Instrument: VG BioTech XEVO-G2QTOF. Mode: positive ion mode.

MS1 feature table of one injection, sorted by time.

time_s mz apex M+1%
192 916.225 6.2e2 -
192 495.216 5.5e2 -
192 675.196 2.8e2 -
193 368.110 6.4e2 -
193 301.129 5.3e2 -
193 440.150 3.5e2 -
193 109.101 1.5e2 -
195 425.144 6.4e2 -
195 209.119 5.1e2 -
195 309.098 1.7e2 -
195 658.158 1.2e2 -
196 85.028 6.9e2 -
196 430.118 5.2e2 -
196 428.147 4.3e2 -
196 109.027 1.8e2 -
196 175.062 1.6e2 -
197 163.060 7.2e2 -
197 474.251 3.8e2 -
197 248.094 1.5e2 -
197 707.180 1.3e2 -
198 757.209 5.6e2 -
198 1028.452 4.5e2 -
198 220.059 2.1e2 -
198 191.109 1.9e2 -
198 458.093 1.5e2 -
198 303.122 1.3e2 -
199 621.248 4.8e2 -
199 227.129 3.7e2 -
199 130.968 3.0e2 -
199 141.957 1.4e2 -
200 178.085 3.7e2 -
200 261.085 3.0e2 -
200 196.072 2.7e2 -
201 373.066 3.6e2 -
201 196.063 2.1e2 -
201 482.189 1.6e2 -
201 359.178 1.4e2 -
201 643.298 1.2e2 -
203 133.098 4.3e2 -
203 609.277 4.1e2 -
203 365.136 2.3e2 -
203 121.101 2.2e2 -
203 428.168 1.7e2 -
203 153.089 1.6e2 -
203 167.105 1.6e2 -
203 171.993 1.4e2 -
204 151.111 6.7e2 -
204 434.270 3.5e2 -
204 442.128 2.5e2 -
205 193.073 2.8e2 -
205 211.166 1.6e2 -
206 528.280 3.3e2 -
206 178.063 2.7e2 -
206 169.122 1.6e2 -
206 588.267 6.4e2 -
206 642.290 3.9e2 -
206 211.132 3.7e2 -
206 438.192 2.9e2 -
206 640.291 2.8e2 -
206 139.076 2.0e2 -
206 528.262 1.8e2 -
207 440.112 4.5e2 -
207 388.196 3.9e2 -
207 508.197 3.2e2 -
207 186.952 1.7e2 -
207 183.102 1.6e2 -
207 420.179 1.5e2 -
207 199.145 1.5e2 -
207 193.123 1.4e2 -
207 515.117 1.3e2 -
208 119.086 5.4e2 -
208 329.107 5.3e2 -
208 400.218 3.6e2 -
208 137.097 2.8e2 -
208 622.280 2.0e2 -
208 107.085 1.9e2 -
208 171.116 1.6e2 -
208 169.974 1.5e2 -
211 541.207 4.0e2 -
211 165.090 2.6e2 -
211 755.326 2.1e2 -
211 123.081 1.5e2 -
211 770.331 1.3e2 -
211 137.060 4.0e2 -
211 111.019 2.9e2 -
211 549.257 2.8e2 -
211 359.151 2.0e2 -
211 128.950 1.8e2 -
212 179.106 6.0e2 -
212 608.273 3.6e2 -
212 415.126 2.3e2 -
213 750.320 5.0e2 -
213 176.147 3.7e2 -
213 919.267 2.6e2 -
213 437.111 2.6e2 -
213 227.125 1.3e2 -
214 163.059 5.1e2 -
214 243.051 4.5e2 -
214 325.111 3.3e2 -
214 569.199 3.2e2 -
214 158.003 1.8e2 -
215 375.164 7.1e2 -
215 97.028 6.6e2 -
215 640.275 6.3e2 -
215 127.038 5.8e2 -
215 121.028 5.6e2 -
215 115.039 5.5e2 -
215 293.098 5.0e2 -
215 85.028 3.4e2 -
215 920.255 1.5e2 -
216 205.088 4.2e2 -
216 477.198 3.3e2 -
216 622.267 3.0e2 -
216 520.194 2.3e2 -
216 552.248 2.1e2 -
216 521.172 1.8e2 -
216 213.109 1.6e2 -
218 265.107 2.6e2 -
218 151.036 2.5e2 -
218 174.137 1.8e2 -
218 169.089 1.6e2 -
219 201.164 6.8e2 -
219 173.133 5.9e2 -
219 151.040 3.8e2 -
219 434.279 2.2e2 -
219 622.258 2.1e2 -
219 169.978 1.7e2 -
219 135.113 1.7e2 -
219 722.255 1.6e2 -
219 176.152 1.4e2 -
219 584.243 1.3e2 -
219 130.965 6.2e2 -
219 219.175 4.9e2 -
219 151.075 3.4e2 -
219 389.134 2.8e2 -
219 507.204 2.0e2 -
219 754.355 1.8e2 -
219 628.166 1.5e2 -
220 601.232 6.8e2 -
220 195.066 4.8e2 -
220 772.373 3.4e2 -
220 776.216 2.5e2 -
220 353.200 2.0e2 -
220 347.123 1.8e2 -
220 373.069 6.7e2 -
220 375.067 2.2e2 -
220 455.187 1.9e2 -
220 624.276 3.8e2 -
220 381.129 3.4e2 -
220 343.077 3.4e2 -
220 381.229 3.3e2 -
220 479.176 1.9e2 -
220 355.111 1.9e2 -
220 434.272 1.6e2 -
220 145.101 1.5e2 -
220 707.283 1.5e2 -
220 141.057 1.4e2 -
220 125.095 1.3e2 -
220 734.310 4.1e2 -
220 307.123 3.4e2 -
220 770.335 2.0e2 -
220 355.102 1.9e2 -
220 503.178 1.8e2 -
221 734.326 5.6e2 48
221 369.121 5.0e2 -
221 443.302 3.3e2 -
221 769.338 2.6e2 -
221 775.224 2.5e2 -
221 772.342 2.3e2 -
221 506.157 2.3e2 -
221 171.992 1.7e2 -
221 487.165 1.6e2 -
221 259.207 1.5e2 -
221 438.198 1.3e2 -
221 293.102 7.4e2 -
221 369.117 5.9e2 -
221 775.210 4.0e2 -
221 506.171 2.8e2 -
221 524.196 1.6e2 -
221 427.324 1.3e2 -
221 181.125 3.4e2 -
221 791.198 1.9e2 -
221 172.096 1.9e2 -
221 403.103 1.8e2 -
222 147.042 3.0e2 -
222 110.019 2.5e2 -
222 567.196 2.4e2 -
222 186.957 2.1e2 -
222 435.217 2.0e2 -
222 183.137 1.7e2 -
222 470.091 4.6e2 36
222 589.381 2.4e2 -
222 163.111 2.4e2 -
222 439.160 1.5e2 -
222 135.081 1.4e2 -
222 162.057 1.2e2 -
222 153.092 1.2e2 -
223 589.236 5.2e2 42
223 769.327 4.2e2 -
223 283.167 3.6e2 -
